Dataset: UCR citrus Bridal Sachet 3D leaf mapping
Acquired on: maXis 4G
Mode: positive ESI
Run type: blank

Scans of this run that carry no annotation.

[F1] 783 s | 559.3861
strong (>30%): 89.0575 131.0674 133.0837 147.0788 147.0986 165.0934 177.1091 233.1848 277.2204 403.2533 447.2615 553.3773 559.3893
medium (5-30%): 141.0885 161.0845 361.2449 384.2385 556.3162

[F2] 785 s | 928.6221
strong (>30%): 757.4698 758.4756 928.6227
medium (5-30%): 87.0415 89.0577 135.0773 149.0957 233.1853 277.2157 284.8107 361.2324 419.2214 468.2363 479.2521 625.3949 759.4908 760.4384 911.5904

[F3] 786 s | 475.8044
strong (>30%): 87.0476 89.0606 121.0638 133.0836 165.0882 177.1064 254.1446 411.2335 411.7365 459.2810 465.2998
medium (5-30%): 80.0529 107.9669 184.8843 188.1067 221.1381 276.1488 467.2997

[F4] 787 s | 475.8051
strong (>30%): 89.0577 133.0835 177.1100 304.1904 309.2018 408.7557 411.2299 411.7311 459.2915 460.2826 467.2927
medium (5-30%): 121.0637 165.0832 209.1158 210.1215 233.1887 348.0168 464.8045

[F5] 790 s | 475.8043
strong (>30%): 89.0585 121.0642 133.0844 177.1059 188.1001 210.1149 221.1309 232.1268 277.2150 408.7649 411.2271 459.2788 460.2885 464.8179 465.3100 467.2910 473.3395
medium (5-30%): 165.0882

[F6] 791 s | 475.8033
strong (>30%): 89.0588 133.0834 177.1127 188.1004 265.1601 277.2162 408.7528 409.2491 411.2323 451.2257 459.2808 475.8013
medium (5-30%): 147.0788 221.1456 304.2010 321.2340 467.2944 473.5786

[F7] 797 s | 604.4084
strong (>30%): 121.0615 133.0844 177.1119 233.1867 277.0787 277.2146 321.2362 483.2731 602.3337
medium (5-30%): 232.1314 234.1930 324.2449 522.3188 523.3102 548.3804 591.3555 597.8941 599.8738

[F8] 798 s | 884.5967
strong (>30%): 713.4430 884.5927
medium (5-30%): 89.0577 121.0634 133.0863 147.0827 233.1842 277.2149 714.4489 715.4370 881.3763
weak (<5%): 177.1095 191.1089 234.1899 365.2649 550.7880 723.5205 758.4730

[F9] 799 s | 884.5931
strong (>30%): 713.4450 884.5945
medium (5-30%): 89.0582 91.0554 133.0866 165.0852 177.1064 209.1122 233.1870 277.0718 277.2166 625.3975 714.4415 757.4609 867.5737 868.5781
weak (<5%): 279.2351 715.4670

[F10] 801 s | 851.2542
strong (>30%): 223.0629 285.0049 299.0623 355.0685 359.0265 371.0992 372.1004 373.0952 713.4426 847.5294
medium (5-30%): 225.0410 286.0071 300.0596 356.0716 357.0631 445.1229 714.4492 848.5402

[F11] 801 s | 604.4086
strong (>30%): 87.0433 133.0846 604.4001
medium (5-30%): 113.1341 186.1256 199.0546 233.1843 265.1635 277.2072 277.2386 297.1741 324.2908 383.1207 395.2417 537.3371 541.3668 544.8202 587.3927

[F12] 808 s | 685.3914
strong (>30%): 685.3884
medium (5-30%): 359.0365 429.1108 625.3945 683.4113
weak (<5%): 133.0903 150.0566 225.0414 226.0422 227.0321 267.0024 299.0590 341.0038 356.0960 418.9731 626.4130 652.1553 683.3191

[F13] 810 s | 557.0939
strong (>30%): 554.3190 557.0886
medium (5-30%): 89.0566 133.0856 177.1094 195.9560 233.1920 278.2270 303.9120 321.2371 353.0351 522.2905 522.8113 553.2859 554.4235 555.2373 555.3120
weak (<5%): 552.8729

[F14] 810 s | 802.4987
strong (>30%): 802.5010
medium (5-30%): 669.4172 798.5466 799.5512
weak (<5%): 133.0849 171.0653 233.1853 271.1522 287.1430 311.2984 331.1640 375.2015 376.1992 507.2688 551.2967 567.3061 729.3963 781.5143

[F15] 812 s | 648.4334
strong (>30%): 581.3712 648.4330
medium (5-30%): 91.0620 91.0773 133.0816 148.0880 165.0879 177.1153 233.1845 255.1559 277.2163 427.3085 446.6816 525.2869 582.3732 603.4018 635.3832 645.3986

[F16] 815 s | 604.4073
strong (>30%): 277.2146 604.4033
medium (5-30%): 115.0516 116.9923 121.0601 133.0865 177.1049 207.1382 233.1935 242.8479 321.2570 437.2263 491.2843 495.2531 537.3343 538.3496 559.3895 601.3358

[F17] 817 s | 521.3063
strong (>30%): 521.3049
medium (5-30%): 89.0580 121.0626 128.0360 144.0755 177.1151 188.1068 215.9950 232.1220 257.1330 292.1676 326.1984 362.2470 407.1991 451.1487 456.2799 504.3087 511.3153

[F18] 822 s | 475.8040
strong (>30%): 89.0595 177.1161 210.1188 254.1408 459.2772 467.2975 467.7972
medium (5-30%): 121.0616 144.0777 233.1883 274.1721 277.2078 375.1900 409.2501 411.2275 445.2823 460.2909 475.8098

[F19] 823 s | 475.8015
strong (>30%): 89.0594 133.0831 144.0742 147.0822 210.1162 233.1897 254.1436 277.2058 348.2155 408.7481 411.2304 459.2752 460.2797 464.8122 467.2831 467.8002 473.3266
medium (5-30%): 409.2489

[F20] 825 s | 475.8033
strong (>30%): 89.0571 93.0695 133.0869 147.0758 188.1048 220.1286 271.1505 277.2116 371.2259 400.2318 408.7542 411.2283 416.2563 459.2823 465.8328 467.2874 467.8019
medium (5-30%): 199.1268

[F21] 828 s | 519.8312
strong (>30%): 89.0594 90.9764 121.0633 133.0843 177.1087 190.9009 265.1650 277.2092 298.1670 304.6899 326.1930 452.7733 455.2476 503.3119 508.8353 509.3365 511.3049 519.8298

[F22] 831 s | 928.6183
strong (>30%): 757.4695 928.6145
medium (5-30%): 89.0575 133.0849 147.0758 160.1220 209.0798 233.1855 287.1430 494.3263 581.8214 622.4064 669.4107 713.4569 758.4670 759.4695 801.5179 911.5876

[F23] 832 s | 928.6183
strong (>30%): 757.4702 928.6226
medium (5-30%): 89.0576 109.0704 117.0894 133.0833 135.0757 233.1891 259.2036 277.2164 625.3893 669.4027 714.4492 758.4740 759.4633 801.4679 802.4958 912.6165

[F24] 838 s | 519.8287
strong (>30%): 89.0571 91.0786 188.0966 221.1343 233.1900 275.1883 452.7767 455.2447 503.3042 504.2984 508.8608 509.3388 511.3441 512.3157 516.3585 517.3497 517.8260 519.8330

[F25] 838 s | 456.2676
strong (>30%): 456.2676
medium (5-30%): 87.0346 133.0656 133.0784 144.0742 145.0806 166.0965 177.1097 225.0179 232.1240 321.2452 347.1714 389.2110 389.7109 409.2219 445.2780 451.2594 453.3047

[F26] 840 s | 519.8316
strong (>30%): 89.0573 114.1248 133.0855 233.1866 272.1601 277.2179 452.7843 453.2812 455.2545 455.7591 519.8317
medium (5-30%): 165.0947 206.1009 216.9162 286.9991 368.2556 517.3585 517.3862

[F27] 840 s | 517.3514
strong (>30%): 89.0608 133.0822 177.1094 188.1043 221.1426 235.1301 274.1775 276.1492 278.2174 279.1641 403.2343 444.2542 453.7774 503.2922 508.8340 509.3402 511.3252 515.3685

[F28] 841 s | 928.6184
strong (>30%): 299.0622 355.0654 371.0977 757.4670 928.6248
medium (5-30%): 223.0620 225.0411 277.2149 285.0063 300.0658 356.0688 359.0295 372.0982 373.0939 429.0894 445.1194 625.3879 758.4647

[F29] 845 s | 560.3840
strong (>30%): 560.3832
medium (5-30%): 89.0592 121.0621 133.0825 147.1013 158.9641 175.0756 175.0998 221.1307 233.1891 262.1699 278.2112 447.2616 493.3133 494.3124 500.2977 515.3586 553.3704

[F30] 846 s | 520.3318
strong (>30%): 89.0572 121.0643 133.0797 177.1108 199.0947 199.1242 233.1278 233.1861 277.2186 359.1927 452.7796 455.7562 503.3125 508.8446 509.3399 511.3141 511.8075 520.3367
